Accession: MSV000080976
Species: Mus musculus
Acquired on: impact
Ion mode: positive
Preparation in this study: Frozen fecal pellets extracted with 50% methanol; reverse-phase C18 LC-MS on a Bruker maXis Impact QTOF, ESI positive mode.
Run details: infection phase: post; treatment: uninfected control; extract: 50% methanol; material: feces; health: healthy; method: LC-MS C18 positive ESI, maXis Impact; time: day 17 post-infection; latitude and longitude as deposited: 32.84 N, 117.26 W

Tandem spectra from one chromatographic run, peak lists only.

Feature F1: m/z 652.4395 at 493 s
mz,intensity
103.044,100
117.096,68
131.076,32
161.085,40
175.135,69
233.179,72
375.199,53
433.244,72
491.281,36
549.325,62
596.064,38
596.394,36
607.368,62
648.908,65
649.422,90
649.922,32
650.074,38
650.409,47

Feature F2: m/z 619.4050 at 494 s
mz,intensity
117.096,9
131.075,13
175.136,6
217.199,3
279.231,4
307.226,6
313.203,4
337.237,41
338.241,8
389.254,4
447.295,4
583.394,40
583.900,31
584.398,12
616.389,4
616.465,4
616.723,3
619.405,100

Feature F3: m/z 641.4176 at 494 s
mz,intensity
99.084,2
117.059,1
117.095,7
157.123,2
175.137,4
233.179,3
313.201,2
389.220,2
389.254,2
447.267,2
505.305,3
563.340,2
581.385,2
581.712,2
612.419,3
612.915,3
621.384,2
641.418,100

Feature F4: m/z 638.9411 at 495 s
mz,intensity
117.096,100
175.102,33
175.138,43
186.128,37
233.178,41
313.202,42
389.219,41
389.249,48
447.295,32
505.300,30
581.390,39
581.726,29
612.418,70
612.918,62
635.398,38
636.080,31
637.391,45
637.434,32

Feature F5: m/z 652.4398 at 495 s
mz,intensity
99.086,41
103.044,42
115.080,30
117.095,100
157.129,63
175.135,84
233.179,38
375.203,48
433.246,57
491.285,53
549.332,33
596.398,40
648.913,42
649.414,90
649.905,42
650.078,53
650.420,58
650.741,30

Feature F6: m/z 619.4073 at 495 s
mz,intensity
87.050,6
99.085,5
108.091,8
115.082,5
117.097,9
131.075,10
157.124,6
175.136,7
233.183,5
337.238,27
389.253,11
447.296,9
505.342,5
583.393,43
583.900,24
584.404,12
584.901,9
619.404,100

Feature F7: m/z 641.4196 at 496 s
mz,intensity
117.060,2
117.096,4
157.127,2
175.137,4
233.179,2
313.202,2
331.214,2
389.219,3
389.255,2
447.258,3
447.296,2
505.299,2
563.341,2
612.419,6
612.918,3
613.423,2
621.385,2
641.419,100

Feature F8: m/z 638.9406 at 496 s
mz,intensity
115.077,28
117.059,51
117.095,97
157.126,31
175.137,73
186.127,33
233.180,31
389.217,71
389.251,45
447.256,66
505.304,31
563.352,45
612.417,100
612.917,61
613.420,33
621.385,41
635.419,41
635.741,31

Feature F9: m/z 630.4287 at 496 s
mz,intensity
99.085,26
117.060,58
117.097,100
157.124,29
175.138,74
313.200,29
389.219,41
389.245,39
447.260,92
448.267,31
505.299,72
506.308,29
563.340,71
621.381,59
622.383,28
626.896,38
627.408,67
627.913,26

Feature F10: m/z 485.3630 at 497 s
mz,intensity
483.383,19
485.363,100

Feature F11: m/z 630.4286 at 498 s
mz,intensity
99.085,38
115.080,33
117.097,100
157.128,48
175.137,57
233.177,46
331.175,29
389.218,79
447.259,85
505.300,78
563.341,43
590.889,31
621.378,57
626.904,33
627.411,37
627.468,29
627.918,26
628.425,27

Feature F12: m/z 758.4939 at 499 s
mz,intensity
99.085,2
117.096,6
157.109,2
157.125,2
175.137,5
186.129,4
233.176,3
313.201,2
333.155,2
389.253,3
391.195,3
447.296,3
449.240,2
505.333,2
623.365,3
681.406,2
739.448,3
758.494,100

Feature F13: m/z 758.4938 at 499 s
mz,intensity
99.085,2
117.095,8
157.109,3
157.125,3
175.135,4
186.129,3
233.179,2
313.202,2
389.253,4
391.200,2
447.292,3
505.335,3
507.280,2
565.318,3
623.362,3
681.402,4
739.448,3
758.493,100

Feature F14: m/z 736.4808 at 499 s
mz,intensity
99.086,2
103.044,2
115.080,2
117.096,6
157.109,2
175.137,5
186.127,3
233.180,3
347.170,2
389.253,2
405.211,2
447.295,3
463.253,3
521.296,2
579.334,3
637.382,2
695.419,3
736.479,100

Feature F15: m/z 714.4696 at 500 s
mz,intensity
87.050,2
99.084,2
103.044,2
108.091,2
117.095,4
175.137,3
186.127,2
233.177,2
331.210,2
361.187,2
389.254,2
419.233,2
447.296,2
535.315,2
593.352,2
651.400,2
709.435,3
714.466,100

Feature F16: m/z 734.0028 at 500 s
mz,intensity
87.050,24
99.085,36
103.043,39
115.080,27
117.096,100
157.108,32
157.126,33
175.137,89
186.129,30
233.180,54
389.253,42
405.211,29
447.294,36
463.257,25
521.296,27
637.380,38
695.419,39
730.488,41

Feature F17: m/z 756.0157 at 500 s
mz,intensity
87.049,13
99.084,14
115.080,14
117.096,48
157.108,12
157.127,19
175.137,45
186.128,17
233.178,24
313.202,13
389.253,18
505.337,13
565.316,13
739.449,16
752.008,27
752.503,100
753.004,42
753.507,24

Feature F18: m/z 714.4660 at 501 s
mz,intensity
103.043,2
117.096,6
157.109,2
157.126,2
175.137,5
233.179,2
313.199,2
361.186,2
389.251,3
419.227,2
447.295,2
477.271,2
505.335,2
535.309,2
593.354,2
651.391,2
709.435,3
714.465,100

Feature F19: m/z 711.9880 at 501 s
mz,intensity
99.086,26
103.042,24
117.095,100
157.126,39
175.137,65
186.127,30
233.180,38
313.199,22
331.213,21
361.187,26
389.253,30
419.224,26
447.299,28
477.270,29
535.309,23
651.394,31
708.479,26
709.434,35

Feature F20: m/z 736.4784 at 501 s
mz,intensity
103.044,3
117.096,7
157.125,3
175.137,4
186.128,3
233.178,3
313.200,2
331.213,2
347.169,2
389.252,3
447.294,2
463.254,2
505.335,2
521.294,2
579.334,3
637.378,3
695.417,4
736.478,100

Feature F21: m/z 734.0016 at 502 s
mz,intensity
103.044,29
115.080,25
117.096,100
157.110,27
157.126,34
175.137,59
186.128,32
233.177,33
306.283,41
389.252,27
447.295,23
463.254,20
521.292,22
637.374,22
695.418,30
730.492,89
730.991,51
731.496,19

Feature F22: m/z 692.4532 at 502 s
mz,intensity
103.044,2
115.081,1
117.096,5
157.108,2
157.127,2
175.136,3
186.128,2
233.176,3
313.199,2
389.254,3
433.244,2
447.293,2
491.287,3
549.324,2
607.368,2
663.449,2
665.408,2
692.452,100

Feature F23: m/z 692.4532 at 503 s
mz,intensity
99.085,1
103.044,3
117.096,4
157.125,1
175.137,4
186.128,3
233.177,2
313.203,1
375.199,2
389.251,2
433.244,3
447.291,2
491.287,2
549.324,3
607.366,2
663.446,1
665.406,3
692.452,100

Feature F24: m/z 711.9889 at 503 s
mz,intensity
103.043,48
117.095,100
175.136,75
186.128,43
233.176,51
361.185,30
389.252,46
419.227,48
447.294,30
477.267,34
593.350,34
651.391,47
708.478,79
708.788,38
708.972,43
709.123,35
709.448,79
710.438,30

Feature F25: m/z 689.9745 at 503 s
mz,intensity
103.044,40
117.096,100
157.109,28
157.125,36
175.137,65
186.127,35
233.178,33
313.203,27
375.201,23
389.250,31
433.242,32
447.290,23
491.283,32
549.326,25
607.368,28
663.453,24
663.952,22
665.409,36

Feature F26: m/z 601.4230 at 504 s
mz,intensity
99.084,26
115.080,27
117.095,90
133.090,33
157.127,29
175.136,68
233.177,39
255.159,22
313.202,39
331.210,41
389.252,100
447.293,69
448.295,25
505.338,77
563.381,54
564.379,29
599.425,44
599.689,27

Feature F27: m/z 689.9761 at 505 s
mz,intensity
99.085,28
103.043,30
115.080,24
117.097,100
157.127,36
175.137,70
233.179,42
313.201,24
375.200,24
389.251,38
433.244,37
447.295,42
491.282,33
549.326,28
607.368,23
665.415,36
686.465,39
686.969,23

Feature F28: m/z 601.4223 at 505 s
mz,intensity
99.086,34
115.080,30
117.095,85
133.090,60
157.126,26
175.136,52
233.179,45
313.204,42
331.211,36
389.253,69
390.258,26
429.287,25
447.296,100
481.261,24
505.334,84
563.379,41
599.427,34
599.693,31

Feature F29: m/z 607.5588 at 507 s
mz,intensity
109.106,22
117.096,37
123.123,20
149.138,17
157.126,17
175.138,32
189.168,24
205.199,20
233.180,18
257.229,17
313.202,19
331.212,23
369.354,100
370.359,34
389.250,50
447.291,32
505.336,30
606.054,46

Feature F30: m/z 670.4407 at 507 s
mz,intensity
117.059,3
117.095,3
157.126,2
175.137,4
233.178,2
313.201,2
331.211,1
389.217,2
389.251,2
447.259,3
447.292,3
505.299,2
505.326,2
563.341,2
621.383,3
641.437,4
641.937,3
670.440,100

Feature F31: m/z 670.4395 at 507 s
mz,intensity
99.086,2
117.059,3
117.096,6
157.109,2
157.124,2
175.136,4
233.177,2
389.218,3
389.252,3
447.258,2
447.292,2
505.301,3
505.341,2
563.350,3
621.383,2
641.437,5
641.938,3
670.440,100

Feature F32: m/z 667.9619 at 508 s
mz,intensity
117.095,45
157.126,19
175.137,48
233.178,19
389.215,26
389.254,22
447.259,26
447.291,25
505.301,20
505.330,19
621.382,21
641.440,30
641.938,25
664.445,22
664.765,76
665.100,100
665.433,47
665.770,29

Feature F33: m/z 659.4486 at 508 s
mz,intensity
99.087,31
115.080,50
117.059,75
117.095,100
133.089,41
157.126,52
175.101,20
175.137,64
233.179,26
389.212,42
389.249,34
447.258,50
448.262,25
505.303,52
563.342,44
621.385,55
655.922,21
656.435,33

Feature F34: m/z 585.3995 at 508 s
mz,intensity
99.086,25
117.095,67
133.089,31
175.138,27
313.205,47
331.213,39
389.250,66
404.241,29
433.261,31
437.237,56
447.293,100
462.281,28
505.333,52
553.320,55
563.380,26
578.361,26
582.371,27
583.391,55

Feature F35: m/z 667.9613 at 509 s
mz,intensity
117.059,26
117.095,58
175.137,48
233.177,25
313.200,26
389.215,33
389.254,30
447.256,35
505.303,25
563.340,35
621.382,21
641.437,51
641.932,31
664.452,38
664.766,89
665.098,100
665.437,67
665.774,38

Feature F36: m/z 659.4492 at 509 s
mz,intensity
99.086,24
115.081,28
117.059,48
117.096,100
133.090,33
157.126,46
175.100,25
175.137,52
233.179,32
389.219,38
389.253,30
447.257,48
505.300,44
563.343,42
621.387,51
622.386,23
656.414,35
657.439,29

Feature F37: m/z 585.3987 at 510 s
mz,intensity
117.095,82
133.092,76
175.137,54
233.178,37
313.202,55
389.253,84
390.256,38
404.241,46
433.259,42
437.238,43
447.299,100
495.279,55
505.334,46
520.324,47
553.320,59
563.385,42
582.391,45
583.392,50

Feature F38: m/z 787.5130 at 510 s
mz,intensity
99.086,3
117.095,8
157.110,2
157.126,3
158.078,3
175.137,6
186.128,3
233.178,4
313.201,3
389.250,4
391.196,3
447.296,3
505.337,2
565.320,3
623.359,3
681.404,4
739.448,3
787.513,100

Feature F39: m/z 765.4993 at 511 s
mz,intensity
99.086,3
103.044,2
117.095,7
157.107,3
157.124,3
175.137,6
186.127,3
233.178,3
331.212,2
389.252,4
405.212,2
447.295,4
505.337,3
579.336,3
637.377,3
695.419,3
753.462,3
765.499,100

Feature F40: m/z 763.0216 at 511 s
mz,intensity
99.086,33
103.043,39
115.080,31
117.095,100
157.107,24
157.126,30
175.136,99
186.127,42
233.178,56
389.253,47
447.292,38
463.253,24
505.333,24
579.334,35
637.376,36
695.421,34
753.459,36
759.512,41

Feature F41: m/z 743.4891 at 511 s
mz,intensity
103.044,2
117.095,7
157.109,3
175.137,6
186.127,3
233.177,4
313.202,2
361.185,2
389.253,3
419.228,2
447.295,3
477.270,2
505.334,2
535.311,3
593.352,2
651.394,3
709.438,3
743.486,100

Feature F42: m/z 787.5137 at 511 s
mz,intensity
99.086,3
115.079,3
117.095,10
157.108,2
157.126,4
175.137,7
186.129,3
233.178,4
313.199,3
389.252,4
447.293,4
449.236,2
505.332,2
507.275,3
623.372,2
681.406,4
739.447,4
787.513,100

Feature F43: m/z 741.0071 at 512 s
mz,intensity
99.086,29
103.044,38
117.096,100
157.109,27
157.125,42
172.095,25
175.137,85
186.128,42
233.178,54
361.184,25
389.254,45
419.227,25
447.294,47
535.310,30
593.347,52
651.391,42
709.436,39
737.490,44

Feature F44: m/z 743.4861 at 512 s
mz,intensity
99.086,2
117.096,6
157.109,3
175.137,4
186.128,3
233.177,2
313.202,2
361.185,2
389.253,3
419.228,3
447.292,3
477.269,3
505.337,2
535.306,2
593.351,3
651.392,3
709.434,3
743.487,100

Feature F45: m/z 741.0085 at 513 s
mz,intensity
99.086,27
103.044,45
115.079,27
117.096,100
157.109,35
157.125,51
175.137,86
186.128,40
233.178,59
389.253,42
419.229,43
447.293,45
477.269,37
535.311,35
593.349,41
651.392,41
709.432,34
737.495,39

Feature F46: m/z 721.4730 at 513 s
mz,intensity
103.044,3
117.095,6
157.109,2
157.125,2
175.137,6
186.129,2
233.178,3
313.201,2
375.201,2
389.254,2
433.244,3
447.289,2
491.281,3
505.339,2
549.324,2
607.367,3
665.409,3
721.474,100

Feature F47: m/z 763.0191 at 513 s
mz,intensity
87.051,17
99.086,17
115.079,16
117.095,62
157.111,15
157.126,23
175.137,39
186.128,17
233.176,28
389.253,21
447.293,21
521.296,17
695.423,21
753.464,14
759.015,23
759.515,100
760.014,41
760.511,21

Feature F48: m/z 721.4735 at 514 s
mz,intensity
99.085,3
103.044,2
117.096,7
175.137,5
186.128,2
233.177,3
313.203,2
375.203,3
389.254,3
433.244,3
447.294,3
491.281,2
505.336,2
549.325,3
563.376,2
607.369,3
665.411,3
721.474,100

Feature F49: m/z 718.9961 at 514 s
mz,intensity
99.086,35
103.044,43
117.095,100
157.107,35
157.126,51
175.136,100
186.127,50
233.178,56
375.203,32
389.254,45
433.242,33
447.293,57
491.285,43
505.339,27
549.328,32
607.366,43
665.413,43
715.472,30

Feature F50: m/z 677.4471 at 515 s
mz,intensity
117.096,11
131.075,5
175.136,6
331.210,4
447.292,5
505.336,6
563.377,4
620.081,8
620.405,6
641.437,29
641.940,21
642.439,11
642.936,4
674.094,6
674.430,14
674.760,7
675.474,5
677.447,100

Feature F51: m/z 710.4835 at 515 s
mz,intensity
87.050,27
103.044,31
117.096,51
157.127,32
175.138,62
233.177,20
375.198,22
433.241,28
491.285,27
549.325,34
607.369,28
654.430,21
665.405,33
707.472,100
707.977,51
708.121,22
708.467,42
708.785,20

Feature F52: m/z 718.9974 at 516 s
mz,intensity
87.049,24
99.085,29
103.044,43
115.080,33
117.095,100
157.127,35
175.137,82
186.128,34
233.178,44
389.251,39
433.245,39
447.292,40
491.285,33
505.337,24
549.328,36
607.364,33
665.415,35
715.487,48

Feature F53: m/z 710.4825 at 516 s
mz,intensity
99.085,31
103.044,42
115.080,31
117.096,100
133.091,43
157.126,31
175.137,60
233.179,59
375.203,39
433.243,39
491.283,46
549.327,36
607.366,36
707.469,65
707.977,84
708.115,40
708.457,74
708.791,32

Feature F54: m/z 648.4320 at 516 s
mz,intensity
117.096,14
157.127,5
175.137,9
233.178,5
331.216,5
337.239,7
389.253,10
447.291,6
505.333,6
563.381,6
612.421,31
612.921,22
613.416,9
645.081,6
645.421,7
645.472,12
646.475,5
648.428,100

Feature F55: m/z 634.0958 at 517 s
mz,intensity
99.086,21
115.080,28
117.095,64
157.127,23
175.137,57
233.178,32
313.202,30
331.211,46
371.242,27
389.254,75
390.262,20
447.295,100
448.296,21
505.335,88
525.289,19
563.378,46
576.050,23
621.420,41

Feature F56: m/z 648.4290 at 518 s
mz,intensity
99.084,4
117.095,13
157.126,5
175.138,7
389.254,8
403.229,5
447.291,5
505.335,6
612.415,32
612.919,20
613.420,12
613.918,5
644.745,5
645.077,20
645.412,20
645.470,8
645.748,9
648.428,100

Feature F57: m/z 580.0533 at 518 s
mz,intensity
117.096,18
133.091,9
175.136,14
313.203,9
363.166,11
389.251,25
390.257,8
447.294,24
448.298,8
454.268,9
483.280,10
505.335,16
567.332,8
576.712,81
577.044,100
577.380,50
577.714,31
578.034,9

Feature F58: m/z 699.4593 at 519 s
mz,intensity
99.085,2
117.059,2
117.096,6
175.136,4
233.178,2
313.200,3
389.216,3
389.252,4
447.263,3
447.288,3
505.302,3
505.332,2
563.343,3
621.384,3
670.460,3
670.957,2
679.425,3
699.459,100

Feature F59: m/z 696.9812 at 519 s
mz,intensity
99.085,35
117.059,47
117.096,100
157.126,34
175.137,99
186.128,41
233.178,60
389.216,53
389.251,43
447.258,49
447.290,38
505.301,40
505.331,34
621.390,40
670.457,51
670.960,40
679.421,43
693.467,43

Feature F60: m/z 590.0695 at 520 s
mz,intensity
117.095,89
133.090,31
157.127,35
175.136,72
255.162,36
313.200,41
331.210,44
389.254,100
393.213,49
440.269,27
447.292,85
451.252,29
498.304,33
505.333,60
509.294,38
563.377,51
567.332,63
586.715,31

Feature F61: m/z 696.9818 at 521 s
mz,intensity
99.084,26
115.079,22
117.059,38
117.096,100
175.137,64
233.177,31
389.217,32
389.254,45
447.290,40
505.307,32
563.348,38
621.382,28
639.423,23
670.461,42
670.961,34
679.427,26
693.475,79
693.977,53

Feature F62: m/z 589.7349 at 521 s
mz,intensity
99.086,27
117.096,100
133.091,29
157.126,30
175.137,60
233.178,40
313.202,40
331.211,34
389.251,94
393.210,43
411.248,24
447.295,79
451.252,30
505.333,57
509.296,38
563.377,45
567.335,61
586.384,30

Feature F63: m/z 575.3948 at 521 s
mz,intensity
99.085,24
117.095,63
133.088,36
175.137,57
233.180,23
255.160,24
313.203,35
331.209,44
349.184,44
389.249,98
407.226,39
447.291,100
465.272,23
487.326,21
505.334,56
506.333,22
523.311,40
563.380,52

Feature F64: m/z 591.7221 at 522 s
mz,intensity
117.096,12
133.090,5
175.138,6
313.203,7
331.213,7
371.245,5
389.253,15
393.212,8
440.270,6
447.298,15
448.296,5
451.251,4
505.340,9
563.379,6
567.336,6
588.699,4
589.035,5
591.721,100

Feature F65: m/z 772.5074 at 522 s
mz,intensity
99.086,3
103.045,2
117.095,6
157.108,3
157.125,2
175.136,5
186.128,3
233.179,3
389.252,4
419.226,3
447.293,5
477.268,2
505.337,3
535.307,3
651.394,3
709.435,3
767.478,3
772.507,100

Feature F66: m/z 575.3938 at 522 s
mz,intensity
99.085,36
117.095,98
133.091,38
175.135,45
331.209,55
349.184,78
371.242,40
389.254,100
390.257,41
407.226,38
429.285,35
447.288,99
448.293,34
465.266,34
476.299,43
505.330,68
523.311,53
563.373,59

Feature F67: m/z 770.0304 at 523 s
mz,intensity
99.085,28
115.080,42
117.096,100
157.108,37
157.126,44
175.137,95
186.127,48
233.179,53
361.186,31
389.251,37
419.226,36
447.295,34
477.270,27
505.335,33
535.311,27
651.392,35
709.433,35
767.477,45

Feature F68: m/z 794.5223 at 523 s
mz,intensity
99.086,3
115.080,2
117.096,7
157.107,2
157.127,4
175.137,8
186.128,4
233.177,2
313.203,3
389.253,4
447.295,4
463.254,3
505.335,3
579.336,3
637.377,4
695.420,4
753.462,4
794.520,100

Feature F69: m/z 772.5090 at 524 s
mz,intensity
117.095,8
157.107,2
157.125,3
175.135,4
186.129,3
233.179,3
389.252,5
419.224,3
447.295,4
477.267,3
505.333,3
535.312,3
563.378,2
593.349,3
651.393,3
709.439,3
767.478,3
772.508,100

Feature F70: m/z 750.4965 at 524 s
mz,intensity
103.045,3
117.096,6
175.137,5
233.179,3
389.252,4
433.243,3
447.292,4
491.284,2
505.338,2
549.325,3
607.365,2
665.409,2
723.449,3
747.483,8
747.821,9
748.155,6
748.488,3
750.495,100

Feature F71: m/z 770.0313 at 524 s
mz,intensity
99.084,27
103.043,33
115.080,29
117.095,100
157.109,34
157.127,52
175.136,78
233.178,51
389.251,44
419.229,33
447.295,53
477.269,29
535.308,30
593.353,34
651.391,35
709.430,49
766.515,40
767.483,38

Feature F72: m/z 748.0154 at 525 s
mz,intensity
103.043,36
115.080,39
117.095,100
157.127,39
175.136,81
186.128,40
233.177,56
389.255,57
433.243,46
447.293,55
491.285,42
549.325,44
607.365,37
665.408,36
723.448,43
744.849,37
745.180,59
745.513,45

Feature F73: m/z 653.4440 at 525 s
mz,intensity
89.064,39
99.086,38
115.079,39
117.096,100
133.091,85
144.082,58
157.127,43
175.136,75
313.201,38
331.211,40
389.253,73
447.291,92
505.333,54
563.379,41
595.394,48
595.734,45
650.087,78
650.419,45

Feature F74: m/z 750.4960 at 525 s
mz,intensity
103.044,3
117.095,7
157.126,3
175.136,4
186.128,3
233.177,3
389.253,4
433.241,3
447.294,3
491.284,3
607.367,3
665.405,3
723.449,3
747.484,8
747.818,8
748.154,5
748.491,3
750.494,100
